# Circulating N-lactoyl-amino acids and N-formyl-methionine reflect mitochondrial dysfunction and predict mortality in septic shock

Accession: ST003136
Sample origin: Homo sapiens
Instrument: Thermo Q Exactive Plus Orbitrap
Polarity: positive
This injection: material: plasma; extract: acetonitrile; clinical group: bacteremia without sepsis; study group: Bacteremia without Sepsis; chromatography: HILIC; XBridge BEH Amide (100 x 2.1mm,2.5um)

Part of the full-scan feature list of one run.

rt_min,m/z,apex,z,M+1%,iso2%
5.82,772.997,1.8e6,-,-,-
5.82,609.493,1.8e6,-,-,-
5.82,269.011,1.8e6,-,-,-
5.82,575.977,1.5e6,-,-,-
5.82,650.494,1.3e6,2,47,-
5.82,785.479,1.1e6,-,-,-
5.82,350.979,1.1e6,-,-,-
5.82,75.444,1.0e6,-,-,-
5.82,907.983,1.0e6,-,-,-
5.82,534.975,9.8e5,-,-,-
5.82,587.957,9.6e5,-,-,-
5.82,568.993,8.8e5,-,-,-
5.82,638.012,8.6e5,-,-,-
5.84,813.999,1.6e6,1,18,-
5.84,269.018,1.2e6,-,-,-
5.84,878.961,1.1e6,-,-,-
5.84,732.498,8.9e5,2,52,-
5.86,254.983,2.6e6,1,10,-
5.86,731.995,2.6e6,1,18,-
5.86,350.993,2.2e6,-,-,-
5.86,825.980,1.7e6,-,-,-
5.86,599.015,1.5e6,1,19,-
5.88,104.992,3.9e8,-,-,-
5.88,146.019,1.3e7,1,6,-
5.88,608.991,5.0e6,-,-,-
5.88,268.987,3.9e6,-,-,-
5.88,690.994,3.1e6,2,44,-
5.88,762.020,2.9e6,-,-,-
5.88,568.491,2.2e6,1,10,-
5.88,855.000,1.2e6,-,-,-
5.88,720.016,1.1e6,-,-,-
5.88,228.022,9.0e5,-,-,-
5.88,87.977,8.9e5,-,-,-
5.90,191.040,2.4e7,1,5,-
5.90,355.046,7.7e6,1,11,-
5.90,273.043,7.0e6,1,9,-
5.90,130.050,6.1e6,-,-,-
5.90,437.049,3.9e6,1,15,-
5.90,601.055,3.5e6,1,15,-
5.90,519.053,3.3e6,1,13,-
5.90,151.048,1.6e6,-,-,-
5.90,683.059,1.5e6,1,14,-
5.90,461.011,1.1e6,-,-,-
5.90,207.014,1.1e6,-,-,-
5.90,625.016,1.0e6,-,-,-
5.90,707.020,9.3e5,-,-,-
5.90,543.013,9.2e5,-,-,-
5.90,529.011,9.0e5,-,-,-
5.92,169.058,1.3e7,1,6,-
5.92,147.076,7.9e6,-,-,-
5.92,295.025,1.8e6,-,-,-
5.92,213.022,1.6e6,-,-,-
5.92,379.008,1.5e6,-,-,-
5.92,152.032,9.4e5,-,-,-
5.92,84.044,9.0e5,-,-,-
5.94,104.989,2.7e6,-,-,-
5.94,104.957,8.9e5,-,-,-
5.96,156.077,1.7e6,-,-,-
5.96,200.041,1.6e6,-,-,-
5.96,178.059,1.5e6,-,-,-
5.98,153.024,6.0e6,-,-,-
5.98,150.014,3.3e6,-,-,-
5.98,317.030,2.9e6,-,-,-
5.98,235.027,1.5e6,-,-,-
5.98,314.020,1.3e6,-,-,-
5.98,109.060,1.0e6,-,-,-
5.98,399.033,8.6e5,-,-,-
6.01,144.985,4.4e6,-,-,-
6.01,104.107,2.3e6,-,-,-
6.01,177.025,1.6e6,-,-,-
6.01,280.092,1.4e6,-,-,-
6.03,414.955,2.9e6,-,-,-
6.03,146.118,2.2e6,-,-,-
6.03,104.988,1.1e6,-,-,-
6.03,750.897,9.6e5,-,-,-
6.05,128.954,1.4e8,1,1,1
6.05,250.949,1.4e7,-,-,-
6.05,332.952,6.5e6,-,-,-
6.05,261.046,2.8e6,-,-,-
6.05,217.082,2.6e6,-,-,-
6.05,239.064,2.5e6,-,-,-
6.05,283.028,1.6e6,-,-,-
6.05,365.031,9.1e5,-,-,-
6.07,210.957,3.5e6,1,5,-
6.07,521.928,1.8e6,-,-,-
6.07,492.907,9.2e5,-,-,-
6.07,586.891,9.1e5,-,-,-
6.09,214.006,9.7e5,-,-,-
6.11,192.024,1.2e6,-,-,-
6.11,668.894,9.7e5,-,-,-
6.11,220.067,8.9e5,-,-,-
6.17,146.019,1.3e7,-,-,-
6.17,104.996,3.3e6,-,-,-
6.17,632.952,2.9e6,1,11,-
6.17,458.945,2.7e6,-,-,-
6.17,376.942,2.5e6,1,8,-
6.19,187.999,1.2e7,1,19,-
6.19,497.967,6.2e6,1,7,-
6.19,562.930,5.3e6,1,12,-
6.19,144.985,4.7e6,-,-,-
6.19,661.973,4.1e6,1,15,-
6.19,509.948,3.7e6,1,9,-
6.19,496.958,3.5e6,-,-,-
6.19,743.976,2.7e6,2,47,-
6.19,714.955,2.6e6,1,17,-
6.19,731.995,2.4e6,2,53,-
6.19,468.946,2.3e6,1,9,-
6.19,186.987,2.1e6,-,-,-
6.19,622.951,1.9e6,1,16,-
6.19,186.988,1.7e6,-,-,-
6.19,703.476,1.4e6,-,-,-
6.19,919.963,1.2e6,1,29,-
6.19,972.945,1.2e6,-,-,-
6.19,785.479,1.1e6,-,-,-
6.19,674.456,1.0e6,-,-,-
6.19,551.451,9.4e5,-,-,-
6.19,638.011,8.8e5,2,45,-
6.21,268.999,5.0e8,1,7,1
6.21,104.992,3.8e8,-,-,-
6.21,351.001,1.5e8,1,9,2
6.21,433.005,1.1e8,1,12,3
6.21,515.008,7.3e7,1,13,3
6.21,292.960,6.3e7,1,5,2
6.21,226.988,6.2e7,1,4,1
6.21,597.010,4.0e7,1,15,4
6.21,374.963,3.5e7,1,8,2
6.21,538.969,3.1e7,1,11,2
6.21,456.966,2.6e7,1,11,3
6.21,620.972,2.2e7,1,13,3
6.21,702.975,1.6e7,1,16,-
6.21,761.017,1.3e7,1,18,5
6.21,784.978,9.6e6,1,20,4
6.21,567.990,9.2e6,1,8,-
6.21,526.988,9.1e6,1,8,-
6.21,843.020,7.9e6,1,23,6
6.21,866.981,6.0e6,1,19,-
6.21,608.991,5.7e6,1,12,-
6.21,579.970,5.5e6,1,11,-
6.21,644.933,5.2e6,1,15,-
6.21,726.936,4.5e6,1,17,-
6.21,649.992,4.3e6,2,44,-
6.21,680.017,4.1e6,1,28,-
6.21,516.987,3.8e6,1,17,-
6.21,808.939,3.7e6,-,-,-
6.21,925.023,3.6e6,1,23,6
6.21,550.949,3.5e6,-,-,-
6.21,948.984,3.3e6,1,26,-
6.21,690.994,3.2e6,2,43,-
6.21,673.954,3.2e6,1,12,-
6.21,591.951,2.8e6,2,43,-
6.21,568.491,2.5e6,-,-,-
6.21,755.957,2.4e6,1,16,-
6.21,390.994,2.3e6,-,-,-
6.21,540.948,2.3e6,1,16,-
6.21,485.986,2.3e6,2,38,-
6.21,472.997,2.3e6,1,11,-
6.21,539.470,2.3e6,-,-,-
6.21,825.979,2.2e6,1,17,-
6.21,772.997,2.2e6,-,-,-
6.21,578.961,2.1e6,-,-,-
6.21,603.931,1.9e6,-,-,-
6.21,890.942,1.9e6,-,-,-
6.21,796.959,1.8e6,1,19,-
6.21,580.472,1.8e6,-,-,-
6.21,609.493,1.7e6,2,41,-
6.21,187.004,1.7e6,-,-,-
6.21,767.937,1.6e6,1,18,-
6.21,621.474,1.6e6,-,-,-
6.21,837.960,1.6e6,1,18,-
6.21,662.475,1.5e6,2,43,-
6.21,802.019,1.4e6,-,-,-
6.21,907.983,1.3e6,1,22,-
6.21,849.940,1.3e6,-,-,-
6.21,813.999,1.3e6,2,57,-
6.21,878.962,1.3e6,-,-,-
6.21,498.469,1.2e6,2,36,-
6.21,704.953,1.2e6,-,-,-
6.21,931.944,1.2e6,-,-,-
6.21,270.977,1.1e6,-,-,-
6.21,855.001,1.1e6,2,57,-
6.21,633.454,1.1e6,-,-,-
6.21,660.964,1.0e6,-,-,-
6.21,720.015,1.0e6,-,-,-
6.21,715.457,9.9e5,2,44,-
6.21,75.444,9.6e5,-,-,-
6.21,510.449,8.7e5,2,38,-
6.21,786.954,8.7e5,1,32,-
6.22,480.927,4.8e6,1,7,-
6.22,685.934,1.8e6,-,-,-
6.22,832.900,1.1e6,-,-,-
6.22,518.966,1.0e6,-,-,-
6.22,738.917,9.3e5,-,-,-
6.24,316.921,4.2e6,1,5,-
6.24,398.924,3.6e6,1,9,-
6.24,128.949,1.1e6,-,-,-
6.26,422.885,1.1e6,-,-,-
6.26,438.916,1.0e6,-,-,-
6.26,504.888,9.6e5,-,-,-
6.28,234.918,6.0e6,-,-,-
6.28,168.946,4.2e6,-,-,-
6.28,274.910,2.8e6,-,-,-
6.28,318.900,1.3e6,-,-,-
6.28,340.882,1.1e6,-,-,-
6.28,171.169,1.0e6,-,-,-
6.32,359.031,1.5e7,1,20,12
6.32,381.013,5.2e6,1,19,12
6.32,169.058,3.1e6,1,5,-
6.32,203.053,1.9e6,1,6,-
6.32,421.006,1.3e6,1,20,17
6.32,365.105,1.1e6,1,13,-
6.34,315.068,7.3e7,1,22,13
6.34,337.049,3.3e7,1,21,13
6.34,315.079,1.2e7,1,11,2
6.34,147.077,2.8e6,1,6,-
6.34,293.098,2.1e6,1,10,-
6.34,130.050,2.1e6,1,5,-
6.34,629.127,1.7e6,1,51,40
6.34,651.109,1.6e6,1,44,33
6.34,239.064,1.1e6,-,-,-
6.34,673.091,1.1e6,1,47,31
6.36,377.146,7.2e6,-,-,-
6.36,376.142,9.6e5,-,-,-
6.38,156.077,2.3e7,1,7,-
6.38,178.059,3.8e6,1,7,-
6.38,110.071,3.5e6,1,5,-
6.38,393.120,2.7e6,-,-,-
6.44,235.093,8.7e6,1,9,1
6.44,170.093,1.7e6,-,-,-
6.44,257.074,1.2e6,1,9,-
6.46,372.190,1.4e6,-,-,-
6.57,229.119,2.7e6,1,11,-
6.57,164.921,1.4e6,-,-,-
6.57,142.939,1.4e6,-,-,-
6.61,118.086,1.4e6,-,-,-
6.61,122.081,9.7e5,1,4,-
6.65,131.082,2.7e6,-,-,-
6.65,129.066,2.1e6,-,-,-
6.65,159.076,2.0e6,-,-,-
6.65,249.108,1.2e6,-,-,-
6.65,143.082,1.2e6,-,-,-
6.65,337.061,1.0e6,-,-,-
6.67,189.087,1.9e7,1,8,-
6.67,235.092,1.5e7,1,9,1
6.67,187.071,6.3e6,1,7,-
6.67,315.061,2.0e6,-,-,-
6.69,102.054,4.2e6,1,6,-
6.69,351.151,2.0e6,-,-,-
6.69,86.060,1.0e6,-,-,-
6.71,293.098,1.9e9,1,11,2
6.71,623.135,4.0e7,1,22,6
6.71,160.060,3.1e7,1,6,1
6.71,132.066,1.2e7,1,5,-
6.71,102.055,4.0e6,1,6,-
6.71,915.226,3.9e6,1,30,9
6.71,186.539,3.2e6,-,-,-
6.71,953.173,2.6e6,1,29,11
6.71,114.055,1.7e6,-,-,-
6.71,88.039,1.5e6,-,-,-
6.71,73.273,1.2e6,-,-,-
6.73,331.045,2.3e8,1,11,2
6.73,661.082,1.8e7,1,25,5
6.73,372.071,1.2e7,1,16,-
6.73,247.092,9.4e6,1,13,2
6.73,496.063,5.0e6,2,34,-
6.73,335.038,4.8e6,1,12,-
6.73,391.065,4.7e6,1,9,-
6.73,353.027,3.6e6,-,-,-
6.73,166.026,1.4e6,-,-,-
6.73,371.075,1.0e6,-,-,-
6.73,645.118,9.5e5,-,-,-
6.73,287.055,8.7e5,-,-,-
6.78,315.080,2.9e8,1,11,2
6.80,118.086,1.3e6,-,-,-
6.82,331.054,1.2e7,1,11,-
6.92,346.009,2.4e6,-,-,-
6.94,118.086,1.6e6,1,6,3
6.94,337.171,1.2e6,1,16,-
6.94,343.192,1.1e6,1,7,-
6.94,129.102,1.1e6,1,6,-
6.94,170.092,8.8e5,1,10,-
6.96,337.062,1.1e6,1,13,-
6.96,130.050,1.1e6,-,-,-
7.08,147.076,1.6e6,1,6,-
7.08,118.086,1.5e6,-,-,-
7.08,241.031,1.5e6,1,7,9
7.08,130.050,1.1e6,1,6,-
7.14,177.087,8.7e5,-,-,-
7.18,156.077,5.3e6,1,6,-
7.22,128.954,8.7e5,-,-,-
7.40,128.954,1.3e6,-,-,-
7.53,156.077,3.6e6,-,-,-
7.61,203.151,8.2e6,1,9,-
7.72,128.954,1.4e6,1,2,-
7.85,128.954,1.4e6,-,-,-
7.98,189.135,3.5e6,1,8,-
8.11,175.119,7.7e7,1,7,-
8.11,176.116,1.2e6,1,6,-
8.13,130.098,1.2e6,-,-,-
8.19,147.113,1.3e7,-,-,-
8.19,161.129,8.0e6,1,7,-
8.25,147.113,1.5e7,1,0,-
8.25,130.086,6.8e6,1,6,-
8.25,189.160,2.9e6,1,10,-
8.25,84.081,1.9e6,1,6,-
8.25,169.095,1.2e6,1,7,-
8.25,148.116,9.6e5,1,3,-
8.25,191.077,9.1e5,-,-,-
8.28,133.097,5.6e6,1,4,-
8.28,116.071,5.4e6,1,6,-
8.34,115.087,1.3e6,-,-,-
8.59,175.144,2.6e6,1,9,-
8.64,156.077,1.5e6,-,-,-
8.64,122.081,1.5e6,-,-,-
8.91,147.113,1.6e6,-,-,-
9.19,346.009,4.5e6,1,11,2
9.19,316.084,2.0e6,1,17,-
9.19,235.093,1.1e6,-,-,-
9.27,315.080,1.8e7,-,-,-
9.27,118.086,1.5e6,-,-,-
9.27,367.991,1.3e6,1,11,-
9.44,156.077,9.9e5,-,-,-
9.65,156.077,9.1e5,-,-,-
11.85,118.086,1.3e6,-,-,-
13.52,118.086,1.2e6,-,-,-
14.05,239.001,1.3e6,1,1,2
14.05,208.991,1.0e6,-,-,-
14.14,118.086,1.3e6,-,-,-
14.27,276.196,1.6e6,1,17,-
14.72,256.300,4.4e6,1,18,1
14.92,88.076,1.0e6,-,-,-
15.09,130.159,3.0e6,1,9,-
